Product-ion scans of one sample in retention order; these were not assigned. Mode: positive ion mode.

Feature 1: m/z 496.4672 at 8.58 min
> 117.091: 6
> 137.156: 7
> 226.952: 44
> 362.926: 16
> 405.820: 7
> 410.737: 7
> 431.910: 6
> 433.197: 9
> 437.744: 8
> 479.400: 7
> 485.340: 6
> 494.324: 6
> 494.566: 100
> 494.780: 6

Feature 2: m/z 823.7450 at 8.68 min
> 173.097: 20
> 226.956: 34
> 313.268: 27
> 484.214: 20
> 497.320: 21
> 512.229: 23
> 569.331: 29
> 681.411: 27
> 716.853: 20
> 738.431: 26
> 776.469: 20
> 777.467: 26
> 778.479: 21
> 821.496: 100

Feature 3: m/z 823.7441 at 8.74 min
> 81.915: 21
> 315.105: 28
> 319.087: 21
> 497.308: 66
> 498.318: 25
> 569.322: 34
> 679.432: 24
> 681.417: 100
> 682.416: 42
> 721.443: 44
> 752.480: 23
> 775.475: 54
> 821.503: 52
> 821.577: 41

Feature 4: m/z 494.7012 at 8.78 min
> 226.947: 55
> 230.079: 57
> 245.222: 59
> 282.949: 58
> 288.917: 86
> 291.753: 67
> 317.082: 55
> 356.900: 100
> 366.124: 72
> 424.891: 62
> 425.006: 66
> 449.289: 62
> 476.454: 58
> 486.260: 61

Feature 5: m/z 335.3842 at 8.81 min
> 151.001: 75
> 151.169: 67
> 211.063: 90
> 236.073: 69
> 239.146: 67
> 259.112: 67
> 260.131: 82
> 282.276: 68
> 291.895: 69
> 294.225: 86
> 304.244: 71
> 314.747: 93
> 331.210: 100
> 333.210: 68

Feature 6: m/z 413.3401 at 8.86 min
> 107.084: 47
> 170.154: 46
> 179.086: 46
> 217.767: 48
> 270.241: 49
> 297.141: 46
> 301.213: 100
> 302.217: 53
> 340.224: 46
> 341.172: 52
> 347.816: 51
> 351.843: 48
> 394.179: 53
> 411.306: 51

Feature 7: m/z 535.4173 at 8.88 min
> 163.119: 37
> 226.948: 36
> 315.098: 33
> 420.226: 33
> 434.204: 36
> 435.253: 58
> 435.333: 48
> 447.217: 57
> 477.289: 33
> 506.227: 37
> 507.273: 100
> 508.281: 38
> 518.254: 45
> 533.327: 41

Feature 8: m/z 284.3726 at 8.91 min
> 102.095: 92
> 106.078: 100
> 109.098: 75
> 158.130: 81
> 184.028: 81
> 184.863: 83
> 201.165: 92
> 202.853: 94
> 205.189: 81
> 233.907: 77
> 242.246: 89
> 243.068: 92
> 247.235: 77
> 269.300: 75

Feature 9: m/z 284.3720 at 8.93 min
> 118.970: 81
> 125.027: 85
> 131.111: 94
> 135.050: 92
> 141.052: 96
> 156.174: 85
> 199.003: 92
> 202.980: 81
> 227.071: 85
> 231.070: 77
> 238.107: 79
> 239.205: 100
> 249.969: 90
> 282.278: 100

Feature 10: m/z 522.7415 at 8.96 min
> 154.983: 88
> 163.111: 68
> 183.119: 75
> 184.887: 68
> 263.125: 88
> 313.268: 85
> 340.173: 97
> 380.286: 100
> 388.848: 73
> 413.233: 93
> 493.289: 85
> 498.531: 73
> 503.324: 88
> 520.906: 75

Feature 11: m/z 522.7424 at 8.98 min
> 177.107: 64
> 184.888: 59
> 257.098: 59
> 267.162: 62
> 292.133: 67
> 309.166: 68
> 313.271: 100
> 347.189: 61
> 348.295: 59
> 377.273: 59
> 470.216: 64
> 506.390: 61
> 519.359: 59
> 520.421: 59

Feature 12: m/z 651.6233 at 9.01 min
> 122.895: 52
> 158.964: 90
> 207.108: 76
> 226.950: 98
> 325.151: 61
> 337.246: 56
> 349.168: 68
> 370.933: 62
> 377.194: 59
> 391.252: 52
> 423.247: 83
> 447.223: 54
> 549.345: 100
> 624.327: 51

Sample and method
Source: Cyanobacteria
Acquired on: maXis
Preparation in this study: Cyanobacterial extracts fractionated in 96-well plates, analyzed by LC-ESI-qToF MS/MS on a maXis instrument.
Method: LC-ESI-qToF MS/MS, maXis
Title: Cyanobacteria
MassIVE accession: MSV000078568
